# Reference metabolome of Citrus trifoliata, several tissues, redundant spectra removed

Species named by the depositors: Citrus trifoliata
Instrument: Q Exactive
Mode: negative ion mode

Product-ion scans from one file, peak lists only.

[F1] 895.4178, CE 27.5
71.0125/1000
211.1334/600
225.1129/405
207.1019/402
397.1343/232
101.0232/198
817.3857/188
89.0231/165
109.0648/164
209.1183/122
97.0284/121
113.0232/105
799.3718/102
163.1119/101

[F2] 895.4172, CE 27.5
71.0125/1000
211.1332/797
207.1020/481
397.1341/314
225.1131/275
817.3845/249
89.0231/179
109.0646/162
101.0232/159
113.0233/148
163.1116/138
799.3762/120
415.1442/106
209.1168/100

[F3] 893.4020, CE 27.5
431.2281/1000
71.0125/428
101.0232/364
371.2070/335
389.2180/312
113.0233/197
73.0282/191
85.0281/161
161.0447/132
83.0125/106
432.2315/92
227.1651/85
89.0232/73
225.1490/70

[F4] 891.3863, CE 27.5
429.2126/1000
225.1490/954
153.0911/563
369.1913/313
71.0125/258
387.2022/201
138.0676/185
101.0232/172
73.0282/134
113.0232/118
430.2162/107
85.0281/98
373.1862/88
89.0233/85

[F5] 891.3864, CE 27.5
225.1490/1000
429.2125/979
153.0911/552
71.0125/322
369.1917/314
387.2026/196
101.0232/182
138.0675/177
73.0281/133
113.0232/132
85.0283/105
161.0445/102
89.0232/101
430.2158/97

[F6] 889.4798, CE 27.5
171.1017/1000
277.2170/695
397.1346/466
71.0125/197
379.1245/168
101.0231/147
89.0232/134
229.0861/113
113.0232/108
415.1454/108
61.9870/83
125.0232/81
209.1178/69
235.0821/58

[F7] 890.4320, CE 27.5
270.0770/1000
255.0534/529
240.0298/290
271.0802/53
212.0345/44

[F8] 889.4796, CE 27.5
171.1017/1000
277.2171/544
397.1346/450
71.0125/163
379.1244/142
101.0232/132
89.0231/131
415.1449/93
125.0233/81
113.0232/78
235.0815/64
85.0282/55
61.9869/54
209.1177/50

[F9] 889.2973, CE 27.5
167.0340/1000
135.0077/651
429.2121/220
125.0233/170
225.1487/152
69.0332/138
501.1609/130
71.0125/125
107.0126/89
101.0231/74
369.1907/69
85.0283/68
73.0282/67
97.0281/58

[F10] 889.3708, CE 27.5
193.1227/1000
211.1334/414
235.1335/254
253.1442/240
177.0912/207
135.0805/201
297.1342/162
137.0962/127
109.0648/124
163.1116/86
167.1069/86
111.0439/65
85.0283/63
153.0910/62

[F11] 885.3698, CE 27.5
245.0814/1000
227.0707/446
61.9870/422
201.0550/319
477.1912/249
187.0393/111
347.1509/99
723.2814/84
417.1696/59
175.0381/58
495.2008/49
174.0315/45
391.1915/45
259.0979/42

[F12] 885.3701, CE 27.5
245.0814/1000
61.9870/190
174.0314/83
495.2029/80
227.0711/68
397.1380/67
246.0856/54
209.1177/49
206.0210/43
175.0394/42
80.9637/41

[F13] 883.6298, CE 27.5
295.2276/1000
277.2171/306
171.1018/201
296.2311/75
225.1126/65

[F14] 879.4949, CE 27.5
879.4956/1000
255.2327/527
225.1127/405
207.1020/249
71.0125/195
99.0076/141
181.1227/115
101.0232/114
89.0231/112
861.4832/109
243.1228/101
199.1332/84
163.1118/82
397.1334/75

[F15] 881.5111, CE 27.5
209.1176/1000
201.1125/845
255.2326/837
397.1347/687
71.0125/298
89.0231/220
101.0232/213
379.1245/136
415.1459/128
227.1285/124
113.0232/121
256.2365/93
125.0233/84
653.3748/82

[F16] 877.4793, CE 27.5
877.4796/1000
255.2326/405
197.1174/320
71.0125/164
209.1177/159
89.0231/105
101.0232/100
269.2485/92
397.1353/78
69.0332/57
179.1070/42
85.0282/38
256.2358/37
211.0752/36

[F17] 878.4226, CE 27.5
61.9870/1000

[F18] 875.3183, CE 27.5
431.2280/1000
389.2177/406
371.2068/397
151.0391/378
71.0125/275
101.0232/266
137.0234/172
113.0233/141
85.0282/131
161.0446/120
73.0282/115
432.2313/97
89.0232/78
93.0332/73

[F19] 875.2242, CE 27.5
88.9867/1000
60.9917/170

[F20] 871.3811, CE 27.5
391.1972/1000
331.1760/674
71.0125/435
349.1861/329
101.0231/282
113.0232/269
89.0232/224
73.0283/165
187.1329/165
85.0281/155
161.0446/95
392.1994/95
83.0125/91
87.0438/52

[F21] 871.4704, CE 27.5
811.4485/1000
71.0125/659
89.0232/486
101.0232/417
649.3964/297
113.0233/289
85.0283/267
119.0340/236
179.0553/222
812.4500/220
161.0449/167
61.9871/142
73.0282/133
87.0075/118

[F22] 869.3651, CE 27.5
385.1863/1000
547.2391/395
151.0755/387
163.0755/203
235.1181/174
101.0231/143
277.1297/119
71.0125/106
177.0549/92
386.1890/89
135.0439/87
265.1077/82
239.1284/60
283.1190/51

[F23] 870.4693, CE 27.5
61.9870/1000

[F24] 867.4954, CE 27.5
171.1018/1000
255.2328/607
397.1350/430
379.1243/159
89.0232/143
71.0125/128
101.0232/110
61.9871/83
125.0234/69
415.1450/66
235.0817/64
113.0231/60
569.2460/55
551.2334/54

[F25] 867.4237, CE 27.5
167.0341/1000
135.0077/642
451.3286/218
125.0233/184
69.0332/116
107.0127/104
97.0283/73
371.0979/51

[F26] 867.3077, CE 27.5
121.0284/1000
165.0547/289
233.1177/275
501.2128/145
277.1079/140
235.0970/64
135.0441/63
93.0333/56
67.0175/43

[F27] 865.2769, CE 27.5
235.0607/1000
191.0706/526
176.0470/500
397.1136/490
217.0499/140
161.0234/78
865.2771/69
203.0342/67
61.9870/54
201.0185/54
236.0638/44
703.2238/40

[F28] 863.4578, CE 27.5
495.2021/1000
61.9870/221
496.2052/141
435.1811/64

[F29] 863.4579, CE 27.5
209.1176/1000
307.1910/481
61.9870/202
165.1277/197
245.1908/177
181.1225/174
289.1811/165
97.0646/136
191.1065/126
151.1117/118
71.0125/103
179.1064/71
210.1204/64
263.2016/57

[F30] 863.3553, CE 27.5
263.0922/1000
175.0392/552
249.1338/301
291.1447/172
101.0232/159
71.0125/145
85.0282/94
245.0817/85
113.0232/71
161.0446/70
264.0956/69
73.0282/60

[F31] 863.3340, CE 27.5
241.1441/1000
579.1714/963
151.0027/324
283.1548/300
271.0609/235
195.1383/192
223.1335/150
580.1749/128
119.0491/113
242.1475/84
163.1119/81
83.0490/64
107.0127/64
459.1155/51

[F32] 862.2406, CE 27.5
61.9870/1000

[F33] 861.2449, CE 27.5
241.1441/1000
489.1035/620
283.1549/443
285.0400/427
284.0324/407
255.0295/216
195.1383/166
223.1334/156
227.0341/88
163.1119/73
242.1467/53
490.1064/50
97.0646/43
179.1431/41

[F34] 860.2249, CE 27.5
61.9870/1000

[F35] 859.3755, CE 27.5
245.0815/1000
174.0313/107
206.0214/73
246.0848/64
227.0708/53
175.0391/40

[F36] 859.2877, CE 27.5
503.1767/1000
71.0125/514
269.1028/483
190.0263/432
101.0232/422
205.0500/401
85.0282/311
311.1132/261
113.0232/233
161.0445/219
73.0282/185
223.0605/153
175.0027/152
149.0232/122

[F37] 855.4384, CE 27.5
607.3846/1000
649.3958/372
445.3323/245
71.0125/188
608.3881/156
101.0232/128
113.0231/123
85.0282/84
61.9869/70
650.3945/67
73.0282/66
446.3351/47
70.0918/44
589.3734/44

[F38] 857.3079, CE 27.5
73.0282/1000
101.0232/894
71.0125/681
385.1136/528
161.0446/383
83.0125/297
113.0232/277
137.0233/217
149.0445/206
221.0660/173
89.0232/161
265.0941/132
119.0338/119
143.0341/116

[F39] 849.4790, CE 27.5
293.2121/1000
61.9869/101
294.2154/92
811.5095/80
195.1381/72
223.1334/69

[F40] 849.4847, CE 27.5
849.4842/1000
255.2326/508
169.1225/405
71.0125/124
59.0125/121
101.0232/102
151.1120/95
89.0232/72
213.1125/55
277.2167/44
97.0646/40
256.2352/38
397.1337/38
113.0232/32

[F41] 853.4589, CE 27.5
749.4472/1000
71.0125/553
85.0282/333
101.0231/297
809.4683/229
750.4511/226
113.0232/224
61.9870/203
767.4584/197
73.0282/143
161.0445/124
99.0076/97
87.0074/94
83.0126/83

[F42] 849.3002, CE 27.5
849.2993/1000
149.0235/926
164.0471/620
223.0606/529
59.0125/341
96.9588/340
121.0284/182
87.0075/132
381.2432/89
485.2538/81
79.9561/77
425.2337/73
147.0442/58
208.0370/58

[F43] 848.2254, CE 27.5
61.9870/1000
785.2295/64
151.0027/52

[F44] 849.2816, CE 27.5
241.1440/1000
521.1296/930
283.1548/414
152.0105/390
108.0205/351
195.1384/184
223.1332/152
190.0262/147
109.0285/129
59.0124/125
191.0339/125
205.0500/117
522.1344/94
153.0184/93

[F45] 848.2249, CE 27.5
61.9870/1000
785.2294/42

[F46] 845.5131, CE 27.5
61.9870/1000
782.5177/54

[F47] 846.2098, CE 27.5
61.9870/1000
269.0452/375
783.2138/372
268.0375/177
784.2168/76
149.0235/62
190.0265/61
176.0110/48
164.0471/45
191.0341/45
283.0611/43

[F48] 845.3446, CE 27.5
137.0234/1000
385.1136/440
59.0125/436
93.0333/408
71.0125/88
415.2325/51
103.0389/48
101.0232/47
138.0265/41
85.0281/40

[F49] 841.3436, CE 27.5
59.0125/1000
121.0285/71

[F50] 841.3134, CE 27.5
59.0125/1000
369.1189/347
121.0284/274
181.1226/250
71.0125/150
135.0441/139
163.1119/109
427.1969/103
85.0282/101
205.1228/93
73.0283/92
103.0389/90
101.0233/89
113.0233/53

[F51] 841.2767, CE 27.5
471.1502/1000
265.0934/473
59.0125/401
103.0389/221
101.0231/182
71.0125/175
223.0606/147
164.0469/134
85.0282/129
149.0235/126
205.0501/123
73.0281/117
472.1533/116
89.0231/98

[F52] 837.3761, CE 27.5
545.3326/1000
59.0125/487
71.0125/231
546.3358/137
101.0232/134
85.0282/107
113.0233/106
73.0281/86
89.0231/56
83.0125/43

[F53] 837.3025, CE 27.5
59.0125/1000
71.0125/247
503.1765/235
101.0231/216
73.0282/176
205.0499/121
89.0231/111
190.0263/108
113.0232/96
161.0447/85
83.0126/69
149.0443/56
119.0339/47
223.0600/41

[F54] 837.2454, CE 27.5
163.0391/1000
119.0491/533
169.0132/165
143.0340/130
111.0076/118
73.0281/47

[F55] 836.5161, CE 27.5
61.9870/1000

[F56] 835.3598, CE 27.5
59.0125/1000
163.0390/395
119.0491/272
71.0125/129
373.1867/93
85.0282/81
111.0076/81
169.0133/78
143.0339/67
331.1761/61
101.0232/58
73.0281/56
113.0230/51
89.0232/44

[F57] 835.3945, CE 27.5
61.9870/1000
71.0125/508
211.1334/336
209.1177/231
227.1282/189
397.1342/148
59.0125/140
225.1127/127
207.1022/113
89.0232/102
835.3915/100
101.0231/98
817.3867/86
201.1127/64

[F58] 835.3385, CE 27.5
177.0548/1000
323.1133/864
221.0449/711
149.0234/454
835.3384/443
203.0343/442
161.0234/232
791.2710/203
152.0105/157
108.0205/133
59.0125/117
71.0125/99
176.0471/92
324.1170/66

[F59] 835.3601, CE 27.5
59.0125/1000
71.0125/107
101.0232/75
373.1869/74
113.0233/44
73.0281/41
161.0444/41

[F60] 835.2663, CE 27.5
791.2756/1000
152.0105/943
108.0205/774
109.0285/280
153.0184/248
792.2762/212
59.0125/165
315.0714/130
71.0125/103
85.0282/78
101.0232/78
451.1972/67
113.0233/44
93.0332/41

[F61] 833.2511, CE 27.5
789.2597/1000
108.0205/917
152.0105/826
109.0284/392
153.0184/207
790.2628/203
59.0124/155
71.0125/108
449.1812/77
85.0282/70
123.0440/62
93.0331/55
101.0232/50
73.0282/47

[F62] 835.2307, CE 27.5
339.1234/1000
543.1867/993
219.0657/560
119.0491/483
133.0648/173
544.1900/136
340.1266/88
93.0334/79
175.0757/71
151.0754/68
176.0109/63
65.0019/49
245.0821/49
233.0816/44

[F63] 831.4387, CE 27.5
831.4437/1000
150.0676/489
507.3318/353
163.0755/222
461.3265/202
669.3865/146
179.1070/145
59.0125/128
506.3235/115
269.0451/108
460.3193/103
446.3031/101
71.0125/90
85.0282/73

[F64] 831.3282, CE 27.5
193.1227/1000
211.1333/425
59.0125/409
177.0913/300
235.1335/248
135.0805/235
253.1444/226
109.0648/186
137.0962/181
297.1345/135
163.1117/116
167.1067/102
241.1440/89
153.0913/85

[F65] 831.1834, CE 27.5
167.0341/1000
135.0077/685
125.0233/201
69.0332/141
107.0126/116
97.0283/83
59.0125/63
371.0987/40

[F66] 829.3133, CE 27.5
59.0125/1000
163.0391/404
411.1295/381
119.0491/300
285.0406/299
265.0933/270
71.0125/187
271.0616/169
145.0284/162
489.1037/149
101.0232/133
255.0296/125
373.1863/122
85.0284/119

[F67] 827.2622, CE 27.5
417.1552/1000
181.0498/671
166.0262/457
151.0027/286
579.1688/253
269.0452/124
271.0612/121
418.1585/110
387.1083/104
402.1307/88
270.0493/79
137.0235/72
119.0491/65
107.0127/48

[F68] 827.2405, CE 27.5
151.0027/1000
271.0609/517
119.0491/510
827.2378/410
621.1816/396
107.0127/328
205.0499/304
149.0234/259
65.0019/232
190.0262/199
164.0469/182
223.0606/172
145.0284/150
83.0125/122

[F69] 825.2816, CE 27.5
163.0391/1000
119.0491/598
169.0133/161
143.0339/132
111.0076/126
73.0281/48
164.0424/48

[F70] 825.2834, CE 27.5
163.0392/1000
119.0491/749
111.0076/440
205.0347/381
169.0134/213
173.0083/152
143.0340/113
164.0426/71
72.9917/67
154.9979/54
97.0282/46
73.0281/42
120.0525/40

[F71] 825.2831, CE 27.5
163.0391/1000
119.0491/689
205.0345/400
111.0076/383
169.0132/208
173.0081/113
143.0341/98
164.0425/87
72.9918/73
120.0525/58
154.9979/52
73.0281/48

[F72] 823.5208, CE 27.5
209.1176/1000
309.2065/421
291.1964/324
181.1225/232
165.1276/220
151.1118/201
191.1070/137
277.2172/95
179.1069/86
111.0804/72
71.0125/62
247.2066/57
210.1210/51
227.1282/40

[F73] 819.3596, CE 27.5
229.0864/1000
174.0313/196
206.0213/165
230.0897/60
145.0284/42

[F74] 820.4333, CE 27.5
61.9870/1000

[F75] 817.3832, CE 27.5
59.0125/1000
141.0159/570
397.1346/139
61.9870/106
277.2166/63
359.2194/46
437.1251/40

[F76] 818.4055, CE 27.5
61.9870/1000
725.3988/77
755.4094/73
59.0124/63
71.0125/41

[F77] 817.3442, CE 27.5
543.2598/1000
101.0596/839
587.2491/467
61.9870/339
229.0864/311
211.1331/290
67.0176/267
207.1018/259
59.0126/212
111.0076/195
397.1339/158
544.2631/153
89.0233/151
799.3724/149

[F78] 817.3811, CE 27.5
59.0125/1000
141.0159/605
61.9870/136
397.1341/119
277.2164/58
359.2203/44

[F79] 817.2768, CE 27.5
59.0125/1000
151.0390/630
137.0233/284
93.0333/158
71.0125/103
281.0666/84
101.0233/81
121.0283/70
323.0768/56
91.0177/55
237.1485/53
85.0283/50
73.0282/49
87.0440/45

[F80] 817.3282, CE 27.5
323.1133/1000
177.0548/973
221.0449/640
203.0342/433
149.0234/418
817.3258/272
161.0235/197
176.0470/104
324.1164/69
59.0125/57
201.0186/52
61.9869/51
71.0125/47

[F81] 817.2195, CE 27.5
151.0027/1000
271.0612/519
119.0491/513
93.0333/413
177.0183/401
137.0234/355
237.0396/308
285.0399/301
107.0127/295
579.1735/264
125.0234/236
59.0125/216
65.0019/210
151.0390/206

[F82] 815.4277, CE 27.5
559.1873/1000
59.0125/743
71.0125/629
89.0231/594
101.0232/499
255.2325/350
577.1978/344
179.0553/306
113.0232/298
87.0074/231
397.1347/207
85.0282/171
221.0659/159
125.0233/157

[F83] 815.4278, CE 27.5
559.1874/1000
59.0125/614
71.0125/597
101.0232/506
89.0231/500
255.2325/360
577.1977/307
113.0233/284
179.0552/281
397.1345/232
87.0074/206
61.9870/182
125.0233/155
85.0282/141

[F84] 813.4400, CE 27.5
813.4395/1000
78.9577/766
209.1176/696
255.2326/448
241.0113/339
96.9683/173
152.9949/172
80.9638/94
83.0489/69
163.1124/68
781.4103/55
210.1200/54
223.0014/52
227.1278/46

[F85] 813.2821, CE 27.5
152.0105/1000
813.2773/999
108.0205/935
109.0284/544
153.0184/457
59.0125/337
315.0717/242
71.0125/232
85.0282/223
103.0388/182
101.0233/133
727.2438/125
265.0929/110
113.0233/98

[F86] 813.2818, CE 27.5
152.0105/1000
813.2802/951
108.0205/870
109.0285/468
153.0185/365
59.0125/254
85.0281/198
315.0720/187
71.0125/175
103.0389/137
727.2426/108
101.0232/107
265.0931/83
769.2897/80

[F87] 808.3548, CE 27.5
96.9588/1000

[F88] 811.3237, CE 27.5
241.1441/1000
59.0125/259
153.0911/165
69.0332/140
445.2072/126
242.1469/74
138.0676/63
71.0124/50
223.1330/46

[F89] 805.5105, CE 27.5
293.2120/1000
253.0923/150
294.2154/81
195.1382/77
275.2010/60
223.1331/54

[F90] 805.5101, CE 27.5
291.1964/1000
111.0803/91
292.1996/89
195.1382/60
277.2172/49

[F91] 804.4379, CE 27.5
61.9870/1000
